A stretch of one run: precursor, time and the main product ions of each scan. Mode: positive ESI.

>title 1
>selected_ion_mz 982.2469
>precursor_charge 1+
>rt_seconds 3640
mass/charge Intensity %
-----------------------
   371.1276         100
   355.0336          89
   445.1263          88
   430.1755          57
   356.1051          56
   429.0959          54
   341.0295          49
   281.0863          41
   446.1862          39
   372.0598          34
   282.0549          32
   267.0015          28
   249.0870          21
   799.8334          17
   519.3101          16
   325.0579          16
   251.9811          15
   342.2519          14

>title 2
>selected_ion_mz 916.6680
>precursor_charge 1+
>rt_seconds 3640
mass/charge Intensity %
-----------------------
   184.0523         100
   898.7755          46
   604.4944          39
   552.3154          24
   731.6334          22
   733.4731          18
   840.7449          18
   602.5383          16
   858.3240          16
   586.5399          16
   856.6030          13
   897.7656          11
   570.4536          11
   584.2823          10
   523.5438           9
   184.9971           9
   560.5925           9
   834.0038           8

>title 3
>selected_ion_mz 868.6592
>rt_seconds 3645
mass/charge Intensity %
-----------------------
   184.0180         100
   683.6476          25
   184.9915          24
   186.0316           8
   792.7341           8
   237.0422           5
   809.6610           3
   810.6600           3
   850.7063           2

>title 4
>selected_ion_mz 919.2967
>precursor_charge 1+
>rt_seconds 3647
mass/charge Intensity %
-----------------------
   734.6995         100
   735.7305          92
   901.6467          89
   837.7729          79
   900.8027          66
   736.6823          63
   762.6602          51
   739.7469          39
   316.1237          39
   844.7548          38
   843.7456          37
   859.8091          35
   825.6532          35
   814.3451          33
   288.1593          32
   860.7520          29
   836.6687          29
   795.6339          28

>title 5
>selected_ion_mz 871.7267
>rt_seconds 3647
mass/charge Intensity %
-----------------------
   686.7220         100
   184.1141          46
   812.6290          39
   813.6521          38
   853.7505          31
   811.6375          18
   689.6721          10
   829.3492          10
   854.7111           9
   688.6781           9
   685.7949           7
   730.7018           5
   185.1707           5
   795.7621           5
   572.9584           4
   729.7974           4
   731.5774           4
   587.5703           4

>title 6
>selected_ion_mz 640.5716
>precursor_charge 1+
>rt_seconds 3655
mass/charge Intensity %
-----------------------
   623.5403         100
   605.5589          85
   340.2511          75
   341.2440          51
   339.2399          36
   622.6468          31
   604.5912           5
   262.2541           4
   606.3246           3
   603.5865           3
   624.5551           2
   342.0972           2

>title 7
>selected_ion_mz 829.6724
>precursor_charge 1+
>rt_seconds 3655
mass/charge Intensity %
-----------------------
   183.9478         100
   770.6423          55
   811.6460          24
   786.6252          18
   646.6340          14
   465.4089           9
   705.7098           9
   185.0099           8
   769.7888           4
   829.6755           3
   807.7550           3
   706.8271           3
   688.6945           3
   463.3149           3

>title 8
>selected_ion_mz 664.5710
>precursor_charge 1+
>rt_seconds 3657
mass/charge Intensity %
-----------------------
   647.5541         100
   342.2549          48
   608.3819          36
   343.2586          28
   341.2688          26
   629.5457          18
   646.6378           9
   288.1683           7
   362.2256           7
   607.3967           6
   363.2326           4
   287.2393           4
   552.2955           4
   361.2510           4
   648.4468           3
   289.1690           3
   270.1735           3

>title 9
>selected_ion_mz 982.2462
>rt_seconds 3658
mass/charge Intensity %
-----------------------
   355.0126         100
   445.0688          88
   370.9838          74
   280.9940          51
   429.0245          51
   341.0131          47
   266.9264          25
   519.1421          17
   503.1384          11
   324.9464           9
   250.9442           9
   297.0308           8
   299.0252           7
   521.1136           7
   248.9619           6
   284.9883           5
   371.6684           4
   264.9753           4

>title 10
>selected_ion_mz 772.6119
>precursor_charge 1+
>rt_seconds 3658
mass/charge Intensity %
-----------------------
   631.6295         100
   184.0618          93
   754.6136          18
   630.6466           5
   532.4501           5
   713.5303           2

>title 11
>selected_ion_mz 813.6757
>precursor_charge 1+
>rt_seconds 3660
mass/charge Intensity %
-----------------------
   184.0489         100
   796.7095          20
   184.9903          14
   795.7469           3

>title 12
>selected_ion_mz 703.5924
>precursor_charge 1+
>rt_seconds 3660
mass/charge Intensity %
-----------------------
   184.0499         100
   685.5238          23
   364.2454          20
   365.2710          19
   267.0889          11
   327.0224           9
   268.0308           9
   327.9973           7
   340.3206           7
   341.1719           7
   207.0585           6
   686.6355           6
   339.3787           6
   253.0052           6
   401.0790           5
   342.0718           5
   193.0468           4
   643.5911           4

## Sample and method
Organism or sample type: Mus musculus
Run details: strain: C57BL/6J; material: lung; method: LC-MS/MS lipidomics, HSS T3 column, Velos Orbitrap, positive mode
Dataset: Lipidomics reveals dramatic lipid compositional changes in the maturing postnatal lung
